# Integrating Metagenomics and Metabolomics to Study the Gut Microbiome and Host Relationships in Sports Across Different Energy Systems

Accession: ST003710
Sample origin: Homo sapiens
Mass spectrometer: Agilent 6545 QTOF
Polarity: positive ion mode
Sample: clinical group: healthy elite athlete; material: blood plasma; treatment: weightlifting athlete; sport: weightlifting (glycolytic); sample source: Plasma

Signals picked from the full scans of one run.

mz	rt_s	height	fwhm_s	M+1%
93.956	690	1.3e3	16	-
177.127	690	1.3e3	4	-
123.117	690	1.2e3	11	-
179.143	691	3.3e3	4	-
474.359	691	1.7e3	4	-
239.165	692	3.0e3	4	-
119.087	692	2.7e3	10	-
209.153	692	2.5e3	4	-
315.196	692	1.3e3	8	-
121.072	693	1.2e3	32	-
77.941	694	3.1e3	14	-
369.352	694	1.7e3	16	-
211.133	695	3.8e3	5	-
256.301	695	1.4e3	11	-
279.232	695	1.3e3	27	-
191.086	696	3.5e3	4	-
476.274	696	3.1e3	4	-
436.282	696	2.5e3	4	-
113.963	696	1.3e3	10	-
338.343	697	4.5e3	14	33
760.636	697	1.7e3	8	-
249.185	698	7.9e3	4	-
109.101	698	1.7e3	10	-
596.262	699	8.3e3	7	-
580.293	699	3.2e3	8	-
539.312	699	2.8e3	9	-
599.266	699	2.1e3	8	-
783.952	699	1.9e3	7	-
566.307	699	1.8e3	8	-
237.992	699	1.2e3	7	-
1030.630	699	6.4e3	6	52
1091.597	699	4.2e3	6	57
613.419	699	4.1e3	7	-
166.063	699	3.8e3	5	-
1019.696	699	3.4e3	5	-
567.262	699	3.3e3	7	-
591.262	699	2.8e3	8	-
240.099	699	2.5e3	5	-
352.186	699	1.6e3	6	-
1031.125	699	1.6e3	5	62
599.440	700	8.1e3	5	-
762.980	700	6.8e3	6	75
1010.645	700	5.6e3	6	105
1045.141	700	3.2e3	5	124
314.030	700	3.2e3	5	-
897.692	700	3.1e3	4	-
773.967	700	3.1e3	4	-
508.823	700	2.6e3	6	-
267.647	700	2.4e3	5	-
1017.132	700	2.2e3	4	-
550.260	700	2.1e3	7	-
496.991	700	1.4e3	4	-
316.025	700	1.3e3	7	-
774.464	700	1.2e3	4	-
507.325	701	6.5e3	6	50
754.991	701	6.2e3	7	95
1043.136	701	5.1e3	4	118
1063.671	701	4.8e3	4	54
841.342	701	4.7e3	8	56
1014.156	701	4.3e3	5	-
552.260	701	4.2e3	7	42
598.265	701	4.2e3	8	-
1027.665	701	3.1e3	4	-
312.029	701	2.5e3	8	-
756.032	701	2.0e3	5	-
148.532	701	1.9e3	5	-
140.544	701	1.8e3	7	-
780.995	701	1.7e3	5	98
475.222	701	1.7e3	8	-
797.478	701	1.4e3	4	91
402.358	702	8.9e3	9	24
1028.164	702	6.5e3	3	104
459.249	702	6.1e3	8	28
1035.638	702	5.7e3	7	64
568.337	702	5.0e3	9	34
1074.596	702	3.9e3	7	91
765.983	702	3.5e3	4	-
564.316	702	3.1e3	8	42
450.357	702	3.0e3	5	-
597.266	702	2.6e3	8	-
1042.592	702	2.6e3	7	-
781.453	702	2.0e3	7	129
1094.601	702	2.0e3	6	84
783.456	702	1.9e3	6	-
578.256	702	1.9e3	10	-
600.263	702	1.8e3	8	46
592.265	702	1.7e3	8	-
584.311	702	1.7e3	6	-
593.262	702	1.3e3	8	-
551.262	702	1.3e3	6	-
602.275	702	1.2e3	6	-
339.290	703	7.6e3	5	29
104.127	703	4.6e3	8	-
1017.682	703	4.5e3	8	-
480.337	703	3.0e3	10	-
540.308	703	2.4e3	9	38
533.787	703	1.7e3	9	-
519.815	703	1.4e3	8	-
1090.591	703	1.3e3	7	-
830.497	703	1.3e3	9	-
